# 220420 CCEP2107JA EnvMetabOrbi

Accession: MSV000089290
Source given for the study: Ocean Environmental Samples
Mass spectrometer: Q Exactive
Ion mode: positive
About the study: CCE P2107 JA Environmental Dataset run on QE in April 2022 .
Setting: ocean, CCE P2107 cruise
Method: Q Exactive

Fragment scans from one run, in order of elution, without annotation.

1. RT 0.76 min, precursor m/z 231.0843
231.0843/100; 86.0967/2; 111.0443/2; 146.0818/2; 213.1023/2; 80.9481/2; 96.9221/2; 140.0709/1; 213.0677/1; 202.1233/1; 199.0582/1; 109.1007/1; 100.0759/1; 153.0552/1; 186.1278/1; 110.0604/1; 128.0706/1; 102.0544/1; 126.0552/1; 214.1430/1; 97.0650/1; 139.0393/1; 112.0758/1; 203.0831/1; 98.0601/1; 116.0705/1; 214.1243/1; 95.0494/1; 125.0598/1; 185.1316/1; 83.0494/1; 187.0870/1; 213.1223/1; 125.0711/1; 189.0885/1; 203.1188/1

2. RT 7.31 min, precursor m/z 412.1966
377.1584/100; 377.1973/91; 363.1436/81; 184.0737/78; 395.1678/76; 317.1385/73; 104.1071/65; 349.1645/60; 345.1331/52; 331.1543/52; 179.1067/51; 359.1859/49; 345.1704/48; 271.1331/48; 335.1489/47; 363.1815/46; 257.1172/43; 299.1279/41; 299.1642/40; 331.1911/40; 289.1437/40; 317.1750/39; 275.1280/37; 359.1480/36; 303.1592/35; 303.1230/35; 243.1382/35; 285.1123/35; 285.1485/34; 95.0855/33; 349.2019/32; 215.1070/32; 133.1015/31; 327.1598/30; 107.0856/30; 145.1014/29

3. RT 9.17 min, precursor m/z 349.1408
349.1401/100; 107.0857/18; 303.1943/16; 331.1890/16; 149.0962/15; 317.1373/12; 105.0700/11; 229.1224/11; 109.0651/10; 133.1013/10; 271.1686/10; 175.1119/10; 119.0856/10; 285.1841/9; 145.1014/9; 121.1012/9; 93.0702/9; 131.0856/9; 299.1629/9; 332.1934/9; 95.0857/9; 109.1014/9; 150.0996/8; 135.0807/8; 173.0962/8; 189.1279/8; 271.1357/8; 257.1169/8; 157.1016/8; 161.0964/8; 187.1117/8; 171.1170/8; 314.1824/8; 159.0806/8; 81.0702/8; 289.1788/7

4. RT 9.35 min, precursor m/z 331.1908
331.1903/100; 313.1799/56; 193.0861/53; 84.0811/49; 81.0701/42; 145.1014/40; 107.0857/35; 119.0858/34; 105.0701/34; 98.0967/34; 131.0858/33; 187.1122/32; 149.0964/29; 165.0551/29; 133.1013/28; 175.1120/27; 157.1014/27; 121.1013/27; 143.0856/26; 98.9843/25; 159.1171/25; 147.1172/24; 169.1012/24; 91.0544/24; 161.0963/24; 93.0701/24; 211.1129/23; 109.0651/22; 197.1328/22; 183.1173/22; 295.1695/21; 229.1203/21; 271.1692/21; 163.0756/21; 299.1643/21; 97.0650/21

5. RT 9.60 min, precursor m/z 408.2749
359.1859/100; 281.1127/75; 341.1344/73; 373.2005/68; 115.0391/67; 391.2115/64; 133.1014/56; 359.1468/54; 107.0857/52; 313.1800/49; 341.1752/49; 119.0856/48; 149.0964/48; 95.0857/47; 109.1015/46; 243.1383/44; 331.1910/44; 147.1168/43; 175.1120/43; 121.1016/43; 131.0857/42; 271.1324/40; 145.1016/40; 151.1118/38; 373.2426/38; 109.0648/38; 105.0703/37; 303.1591/37; 93.0700/36; 299.1650/36; 171.1164/35; 81.0702/35; 345.2066/34; 121.0649/33; 331.1527/33; 309.1078/33

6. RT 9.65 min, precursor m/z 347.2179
287.1648/100; 315.1593/99; 131.0856/94; 149.0963/88; 347.2221/87; 273.1489/81; 171.1170/75; 133.1013/73; 145.1012/73; 199.1120/72; 213.1275/72; 157.1014/71; 329.1743/70; 224.1359/69; 269.1539/67; 119.0856/66; 241.1224/65; 95.0856/65; 255.1386/64; 109.1014/63; 121.1016/63; 107.0856/61; 109.0651/58; 143.0856/58; 81.0701/57; 161.0963/55; 137.0599/53; 93.0699/52; 159.1173/51; 137.0961/50; 173.0966/50; 105.0702/48; 185.1329/47; 147.1169/46; 175.1126/46; 329.2112/45

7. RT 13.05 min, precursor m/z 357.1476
357.1476/100; 90.9767/18; 220.9353/14; 310.8993/9; 91.8916/9
